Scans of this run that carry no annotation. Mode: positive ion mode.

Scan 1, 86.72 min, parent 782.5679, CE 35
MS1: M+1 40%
{653.149, 3}
{600.679, 11}
{600.046, 15}
{598.861, 3}
{521.513, 8}
{520.446, 81}
{503.344, 34}
{502.426, 100}
{257.132, 3}

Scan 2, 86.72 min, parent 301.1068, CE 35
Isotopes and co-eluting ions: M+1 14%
{234.039, 100}
{233.093, 47}

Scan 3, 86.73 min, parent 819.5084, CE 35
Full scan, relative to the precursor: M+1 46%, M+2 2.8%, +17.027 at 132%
{802.372, 42}
{774.315, 5}
{766.547, 5}
{761.398, 100}
{760.714, 7}
{592.430, 64}
{591.158, 13}
{574.555, 28}
{573.404, 6}
{564.462, 11}
{563.093, 6}
{542.490, 7}
{541.435, 12}
{336.141, 11}
{314.188, 5}
{313.371, 11}
{262.142, 6}
{261.281, 4}

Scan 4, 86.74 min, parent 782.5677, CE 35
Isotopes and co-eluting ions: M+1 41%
{763.071, 4}
{723.807, 8}
{599.335, 3}
{578.470, 3}
{572.525, 4}
{520.398, 100}
{502.421, 83}
{446.414, 2}
{383.949, 11}
{369.441, 5}

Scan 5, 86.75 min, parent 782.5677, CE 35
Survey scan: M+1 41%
{765.465, 7}
{721.857, 9}
{637.606, 3}
{533.427, 8}
{526.934, 3}
{521.478, 24}
{520.415, 98}
{503.517, 68}
{502.416, 100}
{430.033, 6}
{341.097, 4}

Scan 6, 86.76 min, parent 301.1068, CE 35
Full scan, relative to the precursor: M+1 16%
{234.041, 100}
{233.029, 44}

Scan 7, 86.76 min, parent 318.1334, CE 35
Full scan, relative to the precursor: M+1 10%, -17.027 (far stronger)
{300.227, 100}
{290.283, 7}
{287.859, 10}
{275.121, 7}
{274.102, 16}
{272.333, 9}
{269.226, 15}
{258.139, 11}
{254.275, 11}
{241.146, 9}
{234.011, 18}
{199.026, 7}
{191.033, 7}
{169.210, 14}
{167.972, 7}
{152.141, 7}
{149.093, 9}
{121.090, 6}

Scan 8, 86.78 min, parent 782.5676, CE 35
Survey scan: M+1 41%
{722.446, 3}
{619.157, 4}
{599.839, 5}
{590.806, 6}
{520.402, 24}
{502.415, 100}
{495.468, 2}
{404.953, 3}
{383.055, 3}

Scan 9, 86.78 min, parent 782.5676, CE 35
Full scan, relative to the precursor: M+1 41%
{765.269, 11}
{764.391, 5}
{679.374, 6}
{622.918, 2}
{620.700, 4}
{600.587, 4}
{599.437, 8}
{593.767, 2}
{521.522, 17}
{520.335, 100}
{503.430, 36}
{502.433, 94}
{447.358, 6}

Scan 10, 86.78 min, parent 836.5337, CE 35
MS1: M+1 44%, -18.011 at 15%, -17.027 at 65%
{819.456, 89}
{818.806, 22}
{801.390, 48}
{783.432, 20}
{747.539, 13}
{593.309, 6}
{591.495, 60}
{590.865, 19}
{575.300, 10}
{573.486, 100}
{563.380, 38}
{541.335, 38}
{489.505, 4}
{467.175, 9}
{335.271, 37}
{317.330, 4}
{313.270, 70}
{261.248, 8}

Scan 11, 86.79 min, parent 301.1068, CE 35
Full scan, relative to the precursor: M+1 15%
{234.051, 100}
{233.085, 49}

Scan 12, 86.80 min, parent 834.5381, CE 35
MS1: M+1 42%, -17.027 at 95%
{817.216, 100}
{799.417, 31}
{781.624, 25}
{762.958, 3}
{745.226, 7}
{681.543, 9}
{615.490, 4}
{608.164, 4}
{591.269, 95}
{590.467, 8}
{579.549, 3}
{573.548, 83}
{561.332, 22}
{539.215, 40}
{465.293, 10}
{353.231, 3}
{335.281, 35}
{313.248, 66}

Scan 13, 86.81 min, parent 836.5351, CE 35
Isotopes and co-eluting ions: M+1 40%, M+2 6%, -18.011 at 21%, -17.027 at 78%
{819.258, 100}
{818.594, 8}
{801.570, 41}
{783.546, 21}
{747.576, 9}
{681.779, 6}
{591.375, 96}
{575.529, 11}
{573.508, 84}
{563.166, 38}
{541.132, 40}
{539.399, 6}
{527.198, 5}
{467.031, 5}
{353.206, 6}
{335.295, 35}
{313.324, 69}
{261.280, 9}

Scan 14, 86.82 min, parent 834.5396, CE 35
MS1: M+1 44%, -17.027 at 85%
{817.244, 89}
{799.469, 38}
{781.406, 24}
{763.395, 7}
{745.352, 12}
{608.293, 4}
{591.385, 97}
{573.525, 100}
{561.297, 28}
{555.411, 4}
{539.234, 43}
{493.551, 4}
{469.087, 6}
{465.022, 9}
{335.216, 25}
{317.266, 10}
{313.292, 69}
{261.259, 12}

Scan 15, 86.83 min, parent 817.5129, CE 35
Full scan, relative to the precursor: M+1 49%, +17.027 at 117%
{799.266, 49}
{782.378, 5}
{781.404, 13}
{763.638, 9}
{745.318, 18}
{681.463, 5}
{615.566, 8}
{591.972, 6}
{591.264, 100}
{573.447, 35}
{561.182, 18}
{539.024, 22}
{525.265, 5}
{487.199, 7}
{393.412, 6}
{371.417, 5}
{313.278, 33}
{261.315, 8}

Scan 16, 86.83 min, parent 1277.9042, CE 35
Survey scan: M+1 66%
{1218.674, 4}
{885.516, 11}
{884.848, 3}
{796.588, 5}
{782.459, 100}
{679.567, 2}
{510.497, 3}
{496.396, 24}
{478.431, 11}

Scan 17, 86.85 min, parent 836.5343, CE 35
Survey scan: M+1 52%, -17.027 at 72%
{819.362, 100}
{818.698, 28}
{801.585, 39}
{800.944, 13}
{783.381, 15}
{747.430, 6}
{591.283, 76}
{575.633, 12}
{573.478, 77}
{563.207, 37}
{541.376, 35}
{539.271, 10}
{467.193, 8}
{453.307, 6}
{337.386, 11}
{335.377, 48}
{313.250, 54}
{261.112, 11}

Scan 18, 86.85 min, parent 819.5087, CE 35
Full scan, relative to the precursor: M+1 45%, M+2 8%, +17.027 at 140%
{801.382, 49}
{783.484, 12}
{765.305, 8}
{747.074, 5}
{591.354, 100}
{573.394, 27}
{563.234, 11}
{545.463, 4}
{541.227, 19}
{491.182, 3}
{466.996, 4}
{353.386, 3}
{336.367, 4}
{335.312, 18}
{317.137, 7}
{313.338, 25}
{261.202, 7}
{243.245, 5}

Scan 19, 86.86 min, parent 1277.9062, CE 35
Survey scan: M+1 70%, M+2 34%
{1218.806, 4}
{885.482, 12}
{796.468, 5}
{782.517, 100}
{620.349, 2}
{510.489, 7}
{496.428, 31}
{478.434, 13}

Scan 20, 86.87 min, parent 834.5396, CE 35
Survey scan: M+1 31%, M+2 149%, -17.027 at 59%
{817.242, 100}
{816.116, 11}
{799.759, 12}
{799.124, 30}
{781.545, 18}
{763.373, 4}
{745.117, 12}
{733.057, 5}
{591.233, 85}
{573.508, 82}
{561.226, 35}
{539.203, 29}
{465.160, 13}
{451.204, 5}
{335.396, 37}
{317.364, 5}
{313.300, 52}
{261.041, 12}

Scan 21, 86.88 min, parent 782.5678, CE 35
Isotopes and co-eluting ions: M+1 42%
{767.006, 19}
{755.245, 24}
{752.885, 14}
{644.112, 12}
{643.484, 100}
{622.407, 66}
{601.535, 38}
{596.679, 14}
{576.960, 20}
{530.178, 21}
{522.382, 19}
{521.592, 67}
{520.631, 49}
{504.316, 35}
{503.590, 29}
{502.554, 47}
{487.681, 31}
{311.181, 12}

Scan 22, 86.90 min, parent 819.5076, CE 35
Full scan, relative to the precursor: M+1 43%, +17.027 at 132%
{801.524, 41}
{800.847, 10}
{783.384, 11}
{765.316, 11}
{747.438, 14}
{729.340, 4}
{593.608, 6}
{591.266, 100}
{574.828, 4}
{573.483, 22}
{563.353, 15}
{541.213, 28}
{481.504, 4}
{353.374, 4}
{335.258, 12}
{317.139, 4}
{313.310, 37}
{261.200, 6}

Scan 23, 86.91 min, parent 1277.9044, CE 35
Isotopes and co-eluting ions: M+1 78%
{1218.398, 5}
{885.434, 15}
{796.615, 5}
{782.506, 100}
{510.452, 6}
{496.404, 32}
{478.457, 13}

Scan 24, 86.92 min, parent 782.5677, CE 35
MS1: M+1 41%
{686.621, 16}
{643.474, 74}
{636.860, 16}
{627.226, 11}
{622.386, 100}
{601.563, 10}
{600.400, 11}
{583.753, 11}
{522.277, 53}
{521.420, 48}
{520.617, 29}
{504.476, 45}
{503.441, 89}
{502.609, 51}
{475.418, 16}
{445.438, 10}
{433.505, 12}
{387.224, 36}

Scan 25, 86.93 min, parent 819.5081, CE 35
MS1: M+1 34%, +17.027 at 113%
{801.351, 56}
{783.442, 22}
{765.394, 9}
{747.505, 7}
{746.898, 4}
{681.789, 4}
{615.676, 6}
{593.460, 7}
{591.240, 100}
{580.821, 4}
{573.396, 45}
{563.289, 14}
{541.425, 21}
{540.717, 8}
{335.277, 19}
{317.362, 6}
{313.283, 39}
{261.316, 15}

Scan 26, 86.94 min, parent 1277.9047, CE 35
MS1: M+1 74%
{1218.261, 3}
{886.453, 4}
{885.423, 16}
{796.493, 5}
{783.495, 24}
{782.461, 100}
{679.133, 3}
{510.437, 6}
{497.493, 4}
{496.366, 34}
{479.416, 2}
{478.418, 17}

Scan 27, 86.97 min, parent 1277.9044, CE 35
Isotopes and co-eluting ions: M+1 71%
{1219.707, 2}
{1218.474, 2}
{886.370, 3}
{885.374, 15}
{796.578, 5}
{783.550, 17}
{782.446, 100}
{510.488, 6}
{497.463, 5}
{496.372, 37}
{478.408, 17}

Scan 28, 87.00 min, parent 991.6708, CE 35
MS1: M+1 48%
{933.036, 2}
{600.358, 6}
{599.238, 7}
{511.391, 4}
{510.401, 6}
{497.461, 67}
{496.345, 100}
{479.343, 19}
{478.398, 45}

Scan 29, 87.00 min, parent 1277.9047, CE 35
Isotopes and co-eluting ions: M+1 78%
{1219.086, 2}
{1218.452, 4}
{886.402, 4}
{885.328, 15}
{796.441, 6}
{783.562, 17}
{782.464, 100}
{679.265, 3}
{510.477, 7}
{497.431, 3}
{496.369, 35}
{479.468, 3}
{478.400, 12}

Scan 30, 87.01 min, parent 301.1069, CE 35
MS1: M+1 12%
{286.080, 5}
{233.037, 100}

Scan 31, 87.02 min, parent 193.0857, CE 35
{160.974, 100}

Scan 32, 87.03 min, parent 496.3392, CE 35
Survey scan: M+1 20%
{478.399, 100}
{184.089, 28}

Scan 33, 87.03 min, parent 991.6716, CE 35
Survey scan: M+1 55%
{933.641, 2}
{600.355, 8}
{599.392, 10}
{511.274, 5}
{510.308, 8}
{497.459, 66}
{496.334, 100}
{479.455, 27}
{478.332, 34}

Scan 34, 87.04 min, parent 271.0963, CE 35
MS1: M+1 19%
{203.041, 100}

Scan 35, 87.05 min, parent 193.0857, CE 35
{160.929, 100}

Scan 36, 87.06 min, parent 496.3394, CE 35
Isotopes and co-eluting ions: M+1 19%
{478.420, 100}
{184.081, 31}

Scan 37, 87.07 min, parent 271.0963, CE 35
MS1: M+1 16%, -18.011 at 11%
{203.018, 100}

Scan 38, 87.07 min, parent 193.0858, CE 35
{161.018, 100}

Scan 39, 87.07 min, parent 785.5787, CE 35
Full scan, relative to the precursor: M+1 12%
{768.220, 10}
{749.831, 7}
{724.984, 15}
{711.318, 5}
{695.565, 6}
{687.209, 19}
{679.357, 6}
{644.308, 100}
{623.498, 17}
{622.579, 22}
{601.612, 7}
{545.143, 6}
{541.360, 15}
{505.521, 15}
{455.170, 8}
{407.322, 11}
{315.268, 11}
{234.955, 7}

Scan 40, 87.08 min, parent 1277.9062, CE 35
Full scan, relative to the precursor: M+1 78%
{1219.856, 3}
{887.491, 2}
{886.462, 19}
{885.542, 13}
{797.730, 5}
{796.741, 3}
{784.413, 15}
{783.461, 100}
{782.412, 63}
{511.307, 5}
{510.301, 7}
{498.313, 3}
{497.491, 17}
{496.375, 44}
{479.466, 12}
{478.426, 19}

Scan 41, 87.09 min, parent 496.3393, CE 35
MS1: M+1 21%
{478.349, 100}
{183.992, 31}

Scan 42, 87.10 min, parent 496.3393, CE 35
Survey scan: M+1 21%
{479.401, 100}
{478.547, 15}
{185.127, 9}
{183.949, 30}

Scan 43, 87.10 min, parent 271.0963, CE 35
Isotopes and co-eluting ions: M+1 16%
{203.031, 100}

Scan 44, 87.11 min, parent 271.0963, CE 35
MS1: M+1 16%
{254.152, 4}
{253.235, 2}
{230.191, 3}
{204.016, 100}
{203.015, 49}

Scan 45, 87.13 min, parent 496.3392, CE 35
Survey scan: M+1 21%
{479.375, 100}
{478.560, 17}
{185.062, 6}
{183.974, 35}

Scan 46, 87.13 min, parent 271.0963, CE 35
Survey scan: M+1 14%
{254.188, 4}
{204.092, 100}
{202.998, 64}

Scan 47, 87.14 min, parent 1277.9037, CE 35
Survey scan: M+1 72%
{1219.521, 3}
{887.462, 2}
{886.410, 15}
{885.326, 6}
{797.525, 5}
{784.461, 12}
{783.415, 100}
{782.362, 43}
{679.803, 2}
{511.322, 3}
{510.357, 5}
{498.370, 3}
{497.388, 16}
{496.320, 25}
{479.516, 9}
{478.379, 13}

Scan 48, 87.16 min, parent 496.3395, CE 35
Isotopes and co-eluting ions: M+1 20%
{479.349, 100}
{185.114, 6}
{184.060, 27}

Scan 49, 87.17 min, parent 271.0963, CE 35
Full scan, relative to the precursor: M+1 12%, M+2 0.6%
{204.039, 100}
{203.021, 53}

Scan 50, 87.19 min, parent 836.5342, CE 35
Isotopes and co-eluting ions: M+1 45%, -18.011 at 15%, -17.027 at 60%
{820.252, 100}
{802.457, 31}
{784.293, 10}
{592.558, 33}
{591.886, 28}
{576.180, 6}
{574.499, 67}
{573.400, 15}
{564.291, 13}
{563.450, 7}
{542.297, 10}
{541.369, 12}
{525.691, 5}
{353.289, 6}
{336.406, 14}
{335.381, 12}
{314.320, 30}
{313.341, 31}

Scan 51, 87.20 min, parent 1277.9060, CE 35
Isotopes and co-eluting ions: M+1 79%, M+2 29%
{1219.811, 6}
{887.474, 2}
{886.381, 15}
{885.438, 8}
{797.558, 5}
{796.707, 5}
{784.462, 11}
{783.487, 100}
{782.447, 47}
{679.233, 2}
{511.610, 4}
{510.373, 7}
{498.493, 2}
{497.365, 15}
{496.362, 39}
{479.468, 7}
{478.440, 17}

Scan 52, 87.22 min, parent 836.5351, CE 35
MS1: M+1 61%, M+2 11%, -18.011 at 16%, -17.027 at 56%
{819.240, 100}
{801.485, 46}
{800.878, 5}
{783.441, 18}
{765.396, 13}
{747.395, 12}
{591.295, 71}
{575.517, 12}
{573.524, 85}
{563.342, 30}
{541.370, 38}
{517.599, 4}
{489.285, 6}
{466.961, 4}
{353.202, 5}
{335.381, 34}
{313.253, 48}
{261.153, 9}

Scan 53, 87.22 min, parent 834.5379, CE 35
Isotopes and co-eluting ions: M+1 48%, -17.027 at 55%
{817.317, 100}
{816.595, 10}
{799.374, 33}
{797.940, 5}
{781.502, 12}
{763.367, 4}
{683.408, 4}
{591.328, 91}
{579.664, 11}
{573.571, 92}
{561.374, 29}
{539.354, 30}
{520.273, 5}
{507.292, 6}
{465.504, 7}
{353.196, 5}
{335.306, 39}
{313.295, 40}

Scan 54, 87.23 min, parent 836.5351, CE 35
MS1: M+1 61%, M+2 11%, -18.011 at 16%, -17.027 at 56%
{820.227, 100}
{819.479, 20}
{802.463, 31}
{592.383, 49}
{591.241, 15}
{576.743, 6}
{574.556, 68}
{573.472, 16}
{564.399, 25}
{563.647, 10}
{542.292, 10}
{541.334, 10}
{524.436, 8}
{336.316, 18}
{335.390, 25}
{314.323, 19}
{313.241, 37}
{262.159, 8}

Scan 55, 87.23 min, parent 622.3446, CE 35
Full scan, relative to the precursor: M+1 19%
{514.818, 28}
{368.888, 11}
{353.041, 20}
{352.424, 7}
{325.102, 11}
{322.811, 8}
{313.125, 7}
{308.980, 41}
{280.825, 13}
{264.992, 100}
{263.321, 7}
{250.962, 15}
{249.254, 35}
{237.050, 72}
{220.942, 76}
{207.007, 15}
{191.025, 13}
{177.043, 40}

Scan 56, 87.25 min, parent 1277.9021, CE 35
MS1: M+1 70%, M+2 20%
{1218.692, 5}
{885.319, 16}
{796.506, 5}
{782.435, 100}
{510.403, 6}
{496.431, 35}
{478.414, 13}

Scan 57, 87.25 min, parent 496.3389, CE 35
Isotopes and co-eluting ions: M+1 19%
{480.284, 100}
{478.518, 4}
{186.136, 8}
{185.041, 9}
{184.014, 21}

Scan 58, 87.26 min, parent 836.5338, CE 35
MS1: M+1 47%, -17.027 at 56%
{819.417, 100}
{818.741, 8}
{801.373, 50}
{783.502, 16}
{765.488, 12}
{747.464, 10}
{615.637, 9}
{593.389, 5}
{591.186, 76}
{575.519, 16}
{573.461, 80}
{563.326, 34}
{541.226, 34}
{467.324, 8}
{335.239, 43}
{317.392, 8}
{313.347, 65}
{261.247, 10}

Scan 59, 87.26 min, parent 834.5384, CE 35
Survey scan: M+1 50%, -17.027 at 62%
{817.224, 100}
{799.358, 31}
{781.441, 11}
{727.663, 3}
{693.546, 4}
{647.926, 3}
{591.362, 94}
{590.545, 8}
{585.376, 3}
{573.469, 68}
{561.344, 30}
{539.306, 49}
{499.471, 4}
{487.190, 9}
{465.300, 9}
{335.337, 42}
{313.308, 62}
{243.243, 5}

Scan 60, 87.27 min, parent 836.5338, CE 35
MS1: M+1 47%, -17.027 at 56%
{820.335, 100}
{819.494, 13}
{802.337, 49}
{784.488, 21}
{766.310, 7}
{592.292, 43}
{591.672, 12}
{591.006, 18}
{574.597, 78}
{573.340, 14}
{564.290, 12}
{563.212, 17}
{542.292, 22}
{541.241, 16}
{468.181, 7}
{336.383, 14}
{335.162, 17}
{313.217, 48}

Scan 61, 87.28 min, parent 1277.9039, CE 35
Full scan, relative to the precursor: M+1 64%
{1218.715, 3}
{885.520, 11}
{796.486, 5}
{782.549, 100}
{781.917, 5}
{679.396, 3}
{510.489, 7}
{496.381, 30}
{478.383, 12}

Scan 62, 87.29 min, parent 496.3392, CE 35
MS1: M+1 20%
{480.351, 100}
{478.409, 4}
{186.088, 6}
{185.026, 9}
{184.035, 21}

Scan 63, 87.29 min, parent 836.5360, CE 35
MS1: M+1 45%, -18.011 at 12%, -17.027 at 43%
{819.294, 100}
{801.374, 44}
{783.578, 13}
{765.424, 6}
{747.593, 6}
{607.964, 6}
{591.395, 70}
{590.720, 6}
{575.579, 8}
{573.440, 83}
{563.443, 25}
{562.705, 4}
{541.265, 38}
{539.251, 5}
{467.139, 5}
{335.345, 32}
{313.344, 49}
{261.262, 5}

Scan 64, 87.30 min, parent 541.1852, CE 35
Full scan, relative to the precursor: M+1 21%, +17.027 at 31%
{524.346, 33}
{523.427, 81}
{522.792, 52}
{505.293, 23}
{484.140, 31}
{453.389, 23}
{448.327, 22}
{369.368, 25}
{356.700, 22}
{339.226, 36}
{335.331, 23}
{313.341, 100}
{311.300, 41}
{309.262, 18}
{287.164, 21}
{276.960, 24}
{238.919, 48}
{190.961, 19}

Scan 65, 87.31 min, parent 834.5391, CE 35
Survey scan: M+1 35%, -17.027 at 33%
{817.269, 100}
{799.397, 45}
{781.517, 19}
{763.518, 4}
{745.688, 3}
{615.685, 5}
{591.303, 80}
{573.390, 59}
{561.227, 17}
{539.325, 24}
{499.415, 4}
{487.514, 3}
{465.496, 3}
{451.120, 3}
{317.199, 4}
{313.330, 39}
{261.256, 3}
{243.225, 11}

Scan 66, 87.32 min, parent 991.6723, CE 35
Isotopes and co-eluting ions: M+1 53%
{599.309, 7}
{510.395, 7}
{496.388, 100}
{478.374, 40}

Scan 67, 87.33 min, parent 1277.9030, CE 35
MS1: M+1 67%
{1218.715, 4}
{885.514, 13}
{884.894, 3}
{796.422, 4}
{782.455, 100}
{679.517, 2}
{510.462, 8}
{496.321, 35}
{478.360, 14}

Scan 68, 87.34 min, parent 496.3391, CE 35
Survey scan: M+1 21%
{480.492, 100}
{479.865, 20}
{478.372, 6}
{186.079, 7}
{185.105, 11}
{184.005, 23}

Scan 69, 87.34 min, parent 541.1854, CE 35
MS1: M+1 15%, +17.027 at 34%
{523.330, 90}
{504.967, 18}
{480.562, 18}
{456.808, 24}
{449.358, 40}
{438.003, 28}
{425.357, 24}
{405.376, 45}
{373.287, 26}
{355.037, 24}
{353.271, 20}
{335.263, 28}
{313.388, 100}
{312.783, 42}
{282.216, 21}
{257.147, 21}
{239.114, 38}
{192.907, 27}

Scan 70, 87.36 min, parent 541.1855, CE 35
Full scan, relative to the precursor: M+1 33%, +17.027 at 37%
{523.965, 28}
{523.309, 88}
{522.421, 100}
{513.622, 23}
{509.422, 21}
{505.589, 39}
{481.543, 20}
{480.505, 20}
{476.287, 44}
{467.505, 21}
{439.389, 14}
{381.206, 19}
{373.449, 17}
{352.420, 17}
{313.279, 58}
{311.354, 20}
{293.278, 29}
{239.113, 65}

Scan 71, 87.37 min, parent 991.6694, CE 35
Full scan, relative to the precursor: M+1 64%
{599.184, 10}
{510.458, 8}
{496.386, 100}
{478.468, 42}

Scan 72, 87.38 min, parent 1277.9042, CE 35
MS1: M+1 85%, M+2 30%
{1218.669, 4}
{886.443, 5}
{885.453, 16}
{796.441, 6}
{783.458, 26}
{782.428, 100}
{510.419, 6}
{497.434, 5}
{496.296, 38}
{478.435, 17}

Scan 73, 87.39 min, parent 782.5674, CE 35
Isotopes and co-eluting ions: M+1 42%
{766.570, 7}
{748.659, 6}
{734.485, 5}
{721.191, 8}
{686.483, 16}
{643.454, 100}
{622.465, 27}
{600.239, 12}
{593.225, 7}
{522.398, 29}
{521.302, 24}
{520.249, 15}
{504.547, 40}
{503.219, 41}
{502.383, 12}
{392.452, 12}
{387.293, 12}
{295.004, 7}

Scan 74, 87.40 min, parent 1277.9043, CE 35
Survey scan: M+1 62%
{1218.725, 3}
{886.396, 4}
{885.432, 18}
{796.413, 5}
{783.552, 36}
{782.380, 100}
{679.339, 2}
{510.382, 5}
{497.399, 3}
{496.331, 26}
{478.390, 14}

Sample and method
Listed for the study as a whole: Petroselinum crispum, blank sample
MS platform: LTQ-FT (Thermo Fisher Scientific)
Run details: organism: Petroselinum crispum; treatment: greenhouse grown, 34S labeled; cultivar: Paramount; tissue: shoot
Title: LC-MS analysis of parsley
